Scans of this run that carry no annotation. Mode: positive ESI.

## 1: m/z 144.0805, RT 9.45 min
{127.1179, 100}  {101.0328, 39}  {126.1032, 31}  {98.1179, 24}  {117.1334, 23}  {99.9768, 16}  {111.0976, 12}  {112.8525, 11}
{88.0495, 11}  {118.0082, 4}

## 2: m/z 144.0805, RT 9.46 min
{127.0750, 100}  {101.0020, 54}  {112.1437, 52}  {126.0909, 41}  {98.1257, 39}  {99.0326, 29}  {84.0783, 28}  {100.0594, 13}
{102.0878, 9}  {128.0714, 4}

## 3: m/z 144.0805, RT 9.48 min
{127.0449, 100}  {112.0558, 69}  {101.0370, 62}  {126.0936, 35}  {84.0900, 33}  {116.1382, 29}  {117.0793, 14}  {100.0333, 10}
{88.1206, 8}  {111.1115, 8}

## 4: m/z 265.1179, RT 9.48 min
{247.2626, 100}  {147.1369, 13}  {219.1675, 11}  {136.1354, 6}

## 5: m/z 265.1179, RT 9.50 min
{247.2297, 100}  {219.1316, 12}  {147.0856, 11}  {136.1059, 6}  {237.0531, 4}

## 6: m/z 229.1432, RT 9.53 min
{211.1318, 100}  {147.0768, 45}  {129.1022, 35}  {193.1554, 11}  {111.1319, 6}  {201.1331, 5}  {197.1062, 5}

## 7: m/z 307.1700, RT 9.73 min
{275.0765, 100}  {289.2311, 21}  {248.1068, 11}  {257.3214, 5}  {247.2636, 5}

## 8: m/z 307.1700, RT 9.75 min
{275.1341, 100}  {289.2484, 26}  {248.1172, 14}  {247.2932, 7}  {261.2445, 5}  {237.2299, 4}

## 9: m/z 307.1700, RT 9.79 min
{275.1355, 100}  {289.2110, 30}  {248.1043, 17}  {257.1981, 8}  {261.1036, 7}  {165.1888, 7}  {247.1648, 6}  {163.1645, 6}
{263.2121, 6}  {237.2473, 4}

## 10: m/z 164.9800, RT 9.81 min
{132.9993, 100}  {136.1384, 54}  {137.1110, 22}  {147.1017, 9}

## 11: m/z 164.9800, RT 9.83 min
{132.9935, 100}  {136.0934, 39}  {137.1090, 16}  {147.0901, 8}

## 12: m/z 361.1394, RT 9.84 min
{315.2934, 100}  {283.2675, 63}  {273.2942, 50}  {178.2191, 48}  {301.2887, 47}  {325.2704, 33}  {255.2665, 28}  {297.3111, 26}

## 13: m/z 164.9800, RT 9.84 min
{132.9525, 100}  {136.0823, 22}  {137.0911, 11}  {147.0923, 10}

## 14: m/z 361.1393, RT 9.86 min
{315.2736, 100}  {283.2560, 64}  {273.2558, 52}  {178.1769, 50}  {301.2655, 45}  {325.2675, 33}  {255.2494, 30}  {297.2745, 26}

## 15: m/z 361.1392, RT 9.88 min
{315.2563, 100}  {283.2135, 62}  {178.1416, 50}  {273.2567, 49}  {301.2149, 44}  {325.2366, 33}  {255.2522, 30}  {297.2511, 26}

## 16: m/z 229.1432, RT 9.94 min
{211.1630, 100}  {147.0625, 38}  {129.1011, 32}  {193.1443, 10}  {197.0632, 9}  {111.1162, 6}  {141.1505, 5}

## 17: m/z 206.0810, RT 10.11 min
{188.0989, 100}  {160.1157, 64}  {173.9783, 10}  {130.1241, 6}  {170.0882, 5}  {118.1362, 4}  {146.1239, 4}

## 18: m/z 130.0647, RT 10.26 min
{84.0480, 100}  {87.0612, 92}  {101.1124, 28}  {103.0894, 22}  {113.1150, 9}  {100.1175, 7}

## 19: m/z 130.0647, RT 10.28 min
{74.0836, 100}  {84.0906, 72}  {86.9777, 57}  {101.1339, 11}  {85.0811, 11}  {113.0785, 10}  {99.1138, 9}

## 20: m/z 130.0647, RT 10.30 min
{74.0528, 100}  {84.0778, 80}  {86.9615, 48}  {102.0858, 22}  {112.0918, 18}  {101.1404, 16}  {85.0493, 15}  {86.1210, 13}
{103.1263, 12}  {113.1448, 7}

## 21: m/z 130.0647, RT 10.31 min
{74.0860, 100}  {84.1162, 66}  {87.0142, 53}  {102.0950, 18}  {85.0560, 15}  {101.1087, 10}  {103.1051, 8}  {99.0508, 8}
{86.0699, 7}

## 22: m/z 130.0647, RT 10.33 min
{74.0881, 100}  {84.0852, 75}  {87.0547, 45}  {102.1007, 36}  {112.0837, 21}  {101.0120, 17}  {85.0818, 15}  {113.1491, 13}
{86.0603, 12}  {103.0882, 9}

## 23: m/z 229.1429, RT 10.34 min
{211.1433, 100}  {147.0750, 44}  {129.1038, 32}  {193.1487, 11}  {111.1211, 6}  {187.1587, 6}  {197.0905, 4}  {201.1432, 4}
{185.1103, 4}

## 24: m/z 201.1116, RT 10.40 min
{183.1374, 100}  {129.1014, 84}  {111.0965, 28}  {173.1201, 8}  {169.0964, 7}  {147.0939, 6}  {101.1169, 4}

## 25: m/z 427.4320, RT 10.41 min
{395.3865, 100}  {395.9909, 73}  {413.3463, 7}  {357.4264, 6}

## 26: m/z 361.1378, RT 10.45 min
{333.2900, 100}  {343.2271, 66}  {315.2636, 29}  {283.2427, 18}  {178.1430, 15}  {273.2376, 14}  {301.2522, 12}  {325.2460, 10}
{255.2231, 8}  {297.2453, 7}

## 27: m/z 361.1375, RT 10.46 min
{333.2849, 100}  {343.2624, 83}  {315.2589, 32}  {283.2347, 21}  {178.1316, 17}  {273.2181, 15}  {301.2529, 13}  {325.2384, 11}
{255.1881, 9}  {297.2281, 8}

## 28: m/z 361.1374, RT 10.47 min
{333.2801, 100}  {343.2347, 84}  {315.2465, 34}  {283.2131, 22}  {178.1335, 17}  {273.2102, 15}  {301.2480, 14}  {325.2452, 13}
{255.2416, 9}  {297.2214, 9}

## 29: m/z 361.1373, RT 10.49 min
{333.2321, 100}  {343.2223, 85}  {315.2254, 36}  {283.2225, 22}  {178.1202, 18}  {273.2120, 16}  {301.2316, 15}  {325.2201, 14}
{297.2481, 9}  {255.2048, 8}

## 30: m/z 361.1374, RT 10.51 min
{333.2757, 100}  {343.2312, 84}  {315.2630, 34}  {283.2376, 23}  {178.1018, 17}  {273.2242, 16}  {301.2415, 14}  {325.2592, 13}
{255.2185, 10}  {297.2372, 9}

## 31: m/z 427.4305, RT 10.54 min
{395.4834, 100}  {394.8175, 17}  {413.3751, 8}  {357.4121, 6}

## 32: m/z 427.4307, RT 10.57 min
{395.4703, 100}  {394.8445, 17}  {413.4670, 8}  {357.4306, 5}

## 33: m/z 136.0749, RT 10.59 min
{108.1011, 100}  {91.0516, 41}  {107.0852, 21}  {119.1373, 14}  {109.1409, 10}

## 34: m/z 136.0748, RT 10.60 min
{108.0826, 100}  {91.0928, 32}  {93.0473, 22}  {109.1226, 17}  {107.0659, 12}  {119.0712, 11}  {94.0464, 8}

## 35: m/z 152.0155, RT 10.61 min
{124.1311, 100}  {120.0985, 57}  {92.1045, 38}  {134.0847, 25}  {135.1299, 17}  {133.1272, 14}  {125.0964, 14}  {110.0963, 13}
{108.1295, 12}  {122.1592, 12}

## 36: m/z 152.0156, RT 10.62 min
{124.1212, 100}  {134.1129, 46}  {120.0611, 36}  {123.1361, 28}  {125.1429, 25}  {122.0374, 18}  {106.0733, 11}  {136.0838, 10}
{111.0821, 7}  {93.9770, 7}

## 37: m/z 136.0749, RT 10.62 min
{108.0601, 100}  {93.0908, 46}  {91.0404, 29}  {109.0695, 26}  {107.1094, 19}  {119.1590, 10}

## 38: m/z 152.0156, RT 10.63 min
{124.0783, 100}  {119.8536, 56}  {134.0572, 51}  {92.0928, 39}  {135.1776, 30}  {123.1364, 19}  {106.1385, 9}  {81.0423, 9}
{109.0506, 7}  {58.0795, 4}

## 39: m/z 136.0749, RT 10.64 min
{108.0908, 100}  {91.0305, 38}  {93.0756, 34}  {109.0869, 21}  {77.1020, 6}  {92.0330, 5}

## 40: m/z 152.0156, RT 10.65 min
{124.1366, 100}  {120.1451, 60}  {134.1418, 53}  {111.1322, 42}  {122.1577, 36}  {110.1071, 33}  {135.1199, 30}  {145.1624, 25}
{93.0769, 23}  {123.1505, 17}

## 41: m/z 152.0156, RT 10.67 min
{124.1666, 100}  {120.0684, 37}  {137.1306, 21}  {136.1128, 18}  {125.1478, 15}  {117.8926, 12}  {133.0738, 10}  {81.1058, 10}
{119.0447, 8}  {122.0643, 8}

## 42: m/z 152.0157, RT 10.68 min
{134.1108, 100}  {120.0316, 86}  {135.1762, 45}  {123.0938, 41}  {137.1523, 30}  {122.1492, 28}  {133.1436, 23}  {125.0673, 19}
{106.0644, 18}  {107.1472, 15}

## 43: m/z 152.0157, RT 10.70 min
{124.1545, 100}  {120.0610, 88}  {96.1307, 44}  {125.0756, 25}  {135.1137, 24}  {137.1657, 16}  {121.0745, 16}  {106.0665, 16}
{123.1394, 15}  {106.9748, 11}

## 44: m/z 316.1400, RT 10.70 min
{298.1946, 100}  {288.2176, 64}  {297.2243, 44}  {287.2459, 34}  {256.2372, 5}

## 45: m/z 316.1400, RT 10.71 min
{298.2679, 100}  {288.2963, 66}  {297.2825, 38}  {287.2984, 29}  {256.3045, 7}

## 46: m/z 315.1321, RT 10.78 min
{297.1672, 100}  {287.2014, 71}  {255.2279, 11}

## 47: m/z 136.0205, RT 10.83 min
{107.1334, 100}  {108.0857, 83}  {91.0956, 62}  {93.0931, 60}  {92.0962, 8}  {88.1013, 5}

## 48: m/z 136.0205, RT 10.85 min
{108.0472, 100}  {93.0378, 78}  {91.0489, 75}  {109.1245, 33}  {118.1466, 28}  {100.1259, 15}  {81.1125, 12}  {92.0490, 11}
{116.9706, 7}  {105.9515, 7}

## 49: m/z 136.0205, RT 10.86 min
{91.0523, 100}  {92.1279, 17}  {100.0529, 14}  {90.0506, 9}  {119.0180, 9}  {63.0854, 9}  {118.0710, 8}  {121.1649, 7}

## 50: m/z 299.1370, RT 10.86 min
{271.2120, 100}  {257.1465, 57}  {284.1700, 25}  {240.1445, 19}  {255.1940, 19}  {239.1306, 17}  {256.1692, 16}  {282.1508, 15}
{254.1967, 14}  {281.2316, 12}

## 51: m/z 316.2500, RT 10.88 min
{298.2163, 100}  {257.2192, 91}  {155.1367, 17}  {288.2504, 7}  {299.2142, 5}  {297.2555, 4}

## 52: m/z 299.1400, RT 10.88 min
{271.2415, 100}  {257.1894, 65}  {284.1936, 26}  {240.1919, 20}  {255.2337, 17}  {239.1902, 16}  {256.2125, 15}  {282.1897, 14}
{281.2704, 13}  {254.1999, 13}

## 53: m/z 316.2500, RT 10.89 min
{298.2479, 100}  {257.2430, 99}  {155.1509, 19}  {299.1652, 8}  {288.2294, 8}  {297.2623, 6}

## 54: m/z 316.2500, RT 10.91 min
{257.2195, 100}  {298.1620, 86}  {299.1487, 20}  {155.1511, 16}  {288.1915, 8}  {275.0725, 5}

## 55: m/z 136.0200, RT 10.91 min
{108.0778, 100}  {91.0993, 60}  {109.1371, 37}  {118.1565, 34}  {117.0761, 11}  {92.0103, 9}  {100.1161, 7}  {121.1291, 4}

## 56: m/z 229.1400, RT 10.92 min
{211.0944, 100}  {147.0395, 40}  {129.0680, 30}  {187.1328, 13}  {193.1125, 11}  {197.1139, 10}  {201.1478, 9}  {212.2188, 5}
{141.0742, 5}  {183.1361, 5}

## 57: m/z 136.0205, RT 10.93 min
{107.1474, 100}  {91.0546, 59}  {119.1141, 58}  {100.1400, 20}  {120.1261, 15}  {121.0846, 11}  {90.0854, 7}  {105.0400, 5}
{104.0153, 5}  {133.1670, 5}

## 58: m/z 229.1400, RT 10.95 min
{211.1214, 100}  {147.0996, 41}  {129.0397, 30}  {187.1650, 17}  {201.1215, 13}  {193.0996, 12}  {197.0948, 11}  {214.0982, 9}
{173.2205, 8}  {183.0703, 6}

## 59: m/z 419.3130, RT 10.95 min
{404.2696, 100}  {275.1841, 73}  {401.2546, 32}  {127.1415, 27}  {293.2391, 23}  {402.3018, 17}  {391.2958, 16}  {149.0326, 15}
{251.1510, 9}  {373.2196, 5}

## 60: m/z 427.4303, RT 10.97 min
{395.4137, 100}  {409.3314, 13}  {413.5075, 7}  {410.2628, 5}  {357.4011, 5}

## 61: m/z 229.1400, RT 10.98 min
{211.1287, 100}  {147.0770, 40}  {129.0495, 33}  {201.1857, 13}  {197.1523, 11}  {193.1092, 10}  {187.1870, 9}  {214.1690, 7}
{212.0975, 6}  {183.1716, 6}

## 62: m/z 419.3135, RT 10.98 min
{275.1777, 100}  {404.2706, 97}  {127.1633, 41}  {293.2416, 33}  {401.3767, 33}  {391.3520, 22}  {402.3028, 18}  {149.0328, 17}
{359.3235, 5}  {383.4544, 5}

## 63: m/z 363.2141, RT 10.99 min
{327.2839, 100}  {309.2814, 59}  {345.2999, 57}  {267.2654, 26}  {297.2962, 19}  {291.2829, 18}  {281.2665, 15}  {269.2918, 15}
{121.1231, 9}  {249.2319, 7}

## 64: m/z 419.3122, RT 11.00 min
{275.1612, 100}  {404.2853, 67}  {127.1236, 41}  {293.2303, 37}  {401.3748, 32}  {149.0251, 17}  {391.2382, 17}  {402.3448, 10}
{356.4322, 6}  {251.1682, 5}

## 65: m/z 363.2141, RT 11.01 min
{327.2595, 100}  {309.2534, 63}  {345.2789, 56}  {267.2165, 27}  {297.2267, 21}  {291.2268, 17}  {281.2683, 16}  {269.2488, 16}
{121.1280, 11}  {249.2020, 10}

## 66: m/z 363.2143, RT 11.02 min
{327.2696, 100}  {345.2441, 59}  {309.2293, 56}  {267.2152, 30}  {297.2513, 21}  {291.2563, 16}  {269.2534, 14}  {281.2238, 14}
{121.0755, 11}  {249.1972, 10}

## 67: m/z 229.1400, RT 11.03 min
{211.1339, 100}  {147.0248, 43}  {129.0880, 30}  {197.1181, 11}  {187.1745, 11}  {193.1394, 11}  {201.1817, 10}  {212.2056, 7}
{111.0877, 5}  {183.1231, 5}

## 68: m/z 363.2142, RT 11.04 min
{327.2784, 100}  {345.2919, 56}  {309.2601, 52}  {267.2550, 26}  {297.2673, 19}  {281.2657, 15}  {291.2483, 14}  {121.1018, 9}
{241.2182, 8}  {251.2604, 8}

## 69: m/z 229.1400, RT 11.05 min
{211.1068, 100}  {147.0923, 45}  {129.0708, 32}  {187.1397, 15}  {193.1273, 12}  {201.2134, 11}  {197.1891, 9}  {212.2216, 7}
{194.1656, 6}

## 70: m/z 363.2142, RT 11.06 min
{327.3217, 100}  {309.3041, 59}  {345.3419, 59}  {267.2987, 30}  {297.3431, 23}  {291.3094, 17}  {281.2837, 16}  {269.2945, 13}
{121.1220, 10}  {251.2656, 9}

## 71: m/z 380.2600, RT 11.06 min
{210.0991, 100}  {280.2356, 38}  {167.0316, 27}  {279.2426, 26}  {209.1057, 20}  {181.0618, 10}  {139.0257, 9}  {153.0168, 5}

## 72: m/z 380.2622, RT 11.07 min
{210.0436, 100}  {280.1729, 24}  {209.0685, 22}  {167.0134, 19}  {279.2126, 18}  {181.0253, 10}  {138.9785, 7}  {152.9960, 5}

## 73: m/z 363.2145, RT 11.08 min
{327.2912, 100}  {309.2712, 64}  {345.3200, 58}  {267.2552, 28}  {297.2629, 22}  {291.2674, 18}  {281.2070, 16}  {269.2667, 14}
{121.1102, 9}  {251.1990, 8}

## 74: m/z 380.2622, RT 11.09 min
{210.0767, 100}  {209.1112, 22}  {280.2174, 20}  {167.0278, 17}  {279.2260, 13}  {181.0398, 10}  {138.9935, 6}  {153.0133, 5}

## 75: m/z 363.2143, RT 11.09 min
{327.3541, 100}  {345.3571, 60}  {309.3166, 59}  {267.2721, 26}  {297.3548, 19}  {291.3182, 18}  {269.2898, 13}  {281.3358, 13}
{121.1430, 10}  {251.2603, 9}

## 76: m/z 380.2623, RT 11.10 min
{210.0998, 100}  {280.2310, 21}  {209.0928, 19}  {167.0488, 17}  {279.2213, 14}  {181.0649, 11}  {139.0261, 6}  {153.0252, 5}

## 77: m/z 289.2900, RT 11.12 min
{107.1290, 100}  {244.2909, 11}  {243.2185, 6}

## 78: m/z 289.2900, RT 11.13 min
{106.1238, 100}  {271.3173, 20}  {107.1083, 13}

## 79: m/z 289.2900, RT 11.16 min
{107.1351, 100}  {261.2345, 16}  {272.1925, 6}  {228.2354, 5}  {274.1620, 5}  {273.2694, 4}

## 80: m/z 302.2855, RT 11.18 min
{201.1653, 100}  {132.1111, 40}  {202.1311, 33}  {183.1546, 20}  {246.2720, 18}  {285.2415, 14}  {104.1043, 13}  {173.1368, 12}
{228.2445, 9}  {240.2574, 8}

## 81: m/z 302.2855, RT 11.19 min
{201.1302, 100}  {202.1301, 37}  {132.0797, 36}  {183.1379, 20}  {246.2404, 16}  {173.1336, 13}  {285.2287, 12}  {104.0960, 10}
{228.2112, 9}  {131.1204, 5}

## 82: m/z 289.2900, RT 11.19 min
{107.1471, 100}  {89.1254, 47}  {202.2552, 20}  {189.1801, 17}  {227.2408, 14}  {201.2290, 12}  {188.0809, 8}  {272.3220, 8}
{261.2515, 8}  {257.1881, 7}

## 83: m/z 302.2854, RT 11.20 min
{201.1742, 100}  {132.1239, 49}  {202.1714, 41}  {183.1427, 21}  {246.2915, 16}  {104.0903, 15}  {173.1703, 13}  {228.2582, 10}
{131.1465, 10}  {285.2652, 6}

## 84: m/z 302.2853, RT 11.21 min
{201.1473, 100}  {132.0943, 70}  {202.1526, 44}  {104.0876, 23}  {183.1633, 21}  {246.2740, 20}  {131.0667, 16}  {173.1385, 13}
{158.1327, 10}  {103.0763, 10}

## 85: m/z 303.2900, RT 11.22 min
{132.1439, 100}  {201.1874, 85}  {202.1579, 49}  {183.1821, 19}  {158.2006, 17}  {246.2856, 16}  {176.1673, 12}  {173.1750, 11}
{133.1295, 9}  {150.1537, 8}

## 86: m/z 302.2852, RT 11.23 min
{201.2003, 100}  {132.1092, 87}  {202.1638, 42}  {104.1159, 30}  {183.1674, 22}  {131.1373, 21}  {173.1415, 14}  {158.1696, 14}
{103.1190, 12}  {176.2003, 12}

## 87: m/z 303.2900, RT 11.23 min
{132.1386, 100}  {201.1553, 66}  {202.1638, 49}  {104.1330, 36}  {131.1530, 25}  {158.1884, 16}  {183.1636, 16}  {133.1228, 14}
{246.2948, 12}  {176.1672, 11}

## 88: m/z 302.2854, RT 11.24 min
{132.1249, 100}  {201.1516, 92}  {202.1412, 46}  {104.0921, 30}  {131.1333, 24}  {183.1456, 20}  {158.1605, 18}  {246.2838, 14}
{173.1811, 14}  {176.1487, 11}

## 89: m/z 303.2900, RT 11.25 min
{132.1350, 100}  {201.1617, 69}  {202.1491, 49}  {104.1251, 35}  {131.1600, 27}  {158.1546, 15}  {103.1230, 14}  {133.1135, 13}
{183.1475, 13}  {176.1680, 11}

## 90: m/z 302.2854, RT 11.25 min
{132.0838, 100}  {201.1459, 98}  {202.1433, 42}  {104.0896, 30}  {131.0962, 25}  {183.1295, 19}  {246.2768, 17}  {103.0824, 12}
{173.1438, 12}  {176.1206, 12}

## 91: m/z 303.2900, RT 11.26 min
{132.1194, 100}  {201.1663, 68}  {202.1488, 49}  {104.1242, 34}  {131.1451, 26}  {158.1611, 16}  {183.1585, 15}  {246.2802, 12}
{133.1066, 12}  {176.1559, 11}

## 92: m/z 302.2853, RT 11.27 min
{201.1876, 100}  {132.1244, 95}  {202.1762, 41}  {104.0900, 33}  {131.1242, 24}  {183.1622, 21}  {158.1696, 16}  {103.1372, 13}
{173.1366, 13}  {176.1470, 11}

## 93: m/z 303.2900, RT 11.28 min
{132.1559, 100}  {201.1734, 68}  {202.1561, 47}  {158.1907, 15}  {183.1856, 15}  {133.1217, 13}  {176.1700, 11}  {246.2721, 11}
{173.1867, 8}  {203.1557, 8}

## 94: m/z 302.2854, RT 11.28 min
{132.1098, 100}  {201.1717, 100}  {202.1258, 44}  {104.0868, 35}  {131.1325, 25}  {183.1479, 22}  {246.2758, 19}  {158.1509, 15}
{173.1308, 13}  {103.0568, 12}

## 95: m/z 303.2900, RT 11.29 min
{132.1211, 100}  {201.1581, 72}  {202.1430, 49}  {104.1162, 34}  {131.1219, 26}  {183.1493, 16}  {158.1374, 15}  {103.1338, 13}
{133.1018, 13}  {246.2664, 12}

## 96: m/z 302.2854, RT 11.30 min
{132.1110, 100}  {201.1689, 99}  {202.1822, 50}  {104.1278, 32}  {131.1641, 23}  {183.1924, 22}  {158.1566, 16}  {173.1684, 14}
{103.1057, 12}  {176.1791, 11}

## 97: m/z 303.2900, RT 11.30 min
{132.1331, 100}  {201.1835, 73}  {202.1708, 48}  {131.1443, 27}  {158.1776, 17}  {183.1772, 16}  {176.1711, 13}  {133.1295, 13}
{246.2875, 12}  {173.1759, 10}

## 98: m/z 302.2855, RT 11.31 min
{201.1473, 100}  {132.0823, 98}  {202.1392, 44}  {104.0941, 32}  {131.0885, 24}  {183.1412, 20}  {246.2604, 17}  {158.1658, 16}
{103.0933, 14}  {173.1382, 12}

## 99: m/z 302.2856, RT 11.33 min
{132.0687, 100}  {201.1255, 96}  {202.1135, 42}  {104.0485, 33}  {131.1176, 28}  {183.1498, 25}  {246.2639, 18}  {158.0963, 16}
{103.0516, 13}  {176.1259, 11}

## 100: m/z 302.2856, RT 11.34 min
{132.0890, 100}  {201.1645, 82}  {202.1437, 35}  {104.0927, 32}  {131.0893, 24}  {183.1291, 17}  {158.1240, 14}  {103.1106, 14}
{246.2552, 13}  {176.1411, 12}

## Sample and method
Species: Homo sapiens
Mass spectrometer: LTQ Orbitrap Velos (Thermo Scientific)
Material: maternal plasma
Project: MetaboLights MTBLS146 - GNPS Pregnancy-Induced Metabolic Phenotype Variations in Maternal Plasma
